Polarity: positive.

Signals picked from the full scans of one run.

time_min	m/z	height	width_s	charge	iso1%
16.61	535.477	3.0e1	4	-	-
16.61	709.633	2.9e1	4	-	-
16.61	530.438	2.8e1	4	-	-
16.61	507.446	2.3e1	6	-	-
16.61	517.427	1.8e1	4	-	-
16.62	650.632	7.9e1	12	1	62
16.62	577.532	5.9e1	8	-	-
16.62	603.536	5.0e1	11	-	-
16.62	355.260	1.5e1	4	-	-
16.62	609.592	7.2e1	8	-	-
16.62	645.582	5.6e1	5	-	-
16.62	641.562	3.6e1	4	-	-
16.62	506.452	3.4e1	6	-	-
16.62	770.833	2.9e1	5	-	-
16.62	673.868	1.8e1	4	-	-
16.62	905.747	1.7e1	4	-	-
16.63	660.616	7.8e1	9	-	-
16.63	522.488	5.9e1	14	-	-
16.63	670.598	4.4e1	10	-	-
16.63	556.560	4.3e1	6	-	-
16.63	103.951	2.7e1	5	-	-
16.63	518.461	2.6e1	3	-	-
16.63	545.462	2.4e1	4	-	-
16.63	514.519	2.1e1	7	-	-
16.63	697.633	2.1e1	4	-	-
16.64	658.606	6.3e1	3	-	-
16.64	529.393	5.8e1	5	-	-
16.64	485.362	4.1e1	6	-	-
16.64	561.509	3.9e1	5	-	-
16.64	102.085	2.5e1	5	-	-
16.65	607.571	7.0e1	4	-	-
16.65	569.563	5.0e1	8	-	-
16.65	714.678	2.9e1	4	-	-
16.65	186.142	2.1e1	8	-	-
16.65	666.789	1.6e1	4	-	-
16.66	579.554	5.7e1	3	-	-
16.66	672.626	5.2e1	4	-	-
16.66	526.521	5.2e1	6	-	-
16.66	397.308	4.2e1	4	-	-
16.66	353.290	4.0e1	4	-	-
16.66	509.470	3.3e1	7	-	-
16.67	596.594	8.0e1	8	-	-
16.67	548.495	6.4e1	7	-	-
16.67	617.567	5.4e1	7	-	-
16.67	541.532	3.0e1	5	-	-
16.67	129.981	2.6e1	4	-	-
16.67	489.406	1.4e1	4	-	-
16.68	616.561	6.5e1	10	-	-
16.68	628.558	6.1e1	5	-	-
16.68	607.586	5.8e1	5	-	-
16.68	728.691	3.3e1	5	-	-
16.68	706.687	3.2e1	5	-	-
16.68	497.485	1.7e1	6	-	-
16.68	610.599	8.3e1	10	-	-
16.68	436.334	7.2e1	5	-	-
16.68	650.641	7.1e1	7	-	-
16.68	621.592	7.0e1	14	-	-
16.68	279.149	5.0e1	4	-	-
16.68	678.656	4.8e1	4	-	-
16.68	492.439	2.2e1	9	-	-
16.68	619.423	1.5e1	4	-	-
16.69	265.957	7.1e1	12	-	-
16.69	610.170	6.2e1	10	-	-
16.69	603.546	5.9e1	19	-	-
16.69	508.471	4.0e1	7	-	-
16.69	531.425	3.1e1	6	-	-
16.69	714.659	3.1e1	3	-	-
16.69	167.026	2.8e1	3	-	-
16.70	646.609	8.2e1	19	-	-
16.70	688.643	4.9e1	5	-	-
16.70	675.629	4.0e1	5	-	-
16.70	487.341	2.6e1	5	-	-
16.70	715.657	2.4e1	3	-	-
16.71	783.559	5.8e1	3	-	-
16.71	642.582	4.9e1	4	-	-
16.71	784.549	3.1e1	3	-	-
16.71	663.462	2.6e1	4	-	-
16.71	707.678	2.4e1	8	-	-
16.71	768.714	1.6e1	6	-	-
16.72	605.568	6.5e1	5	-	-
16.72	586.509	4.6e1	5	-	-
16.72	672.605	4.6e1	5	-	-
16.72	663.635	4.2e1	5	-	-
16.72	575.506	3.9e1	3	-	-
16.72	555.548	3.9e1	6	-	-
16.72	684.634	3.4e1	9	-	-
16.72	612.167	3.4e1	8	-	-
16.72	585.490	3.0e1	6	-	-
16.72	717.679	2.7e1	4	-	-
16.72	615.125	2.3e1	4	-	-
16.72	401.919	2.3e1	6	-	-
16.73	602.546	6.7e1	8	-	-
16.73	540.535	6.4e1	10	-	-
16.73	690.662	5.4e1	11	-	-
16.73	666.661	5.0e1	5	-	-
16.73	362.913	4.8e1	4	-	-
16.73	601.527	4.6e1	12	-	-
16.73	558.492	3.7e1	5	-	-
16.73	685.620	3.1e1	10	-	-
16.73	701.636	2.9e1	5	-	-
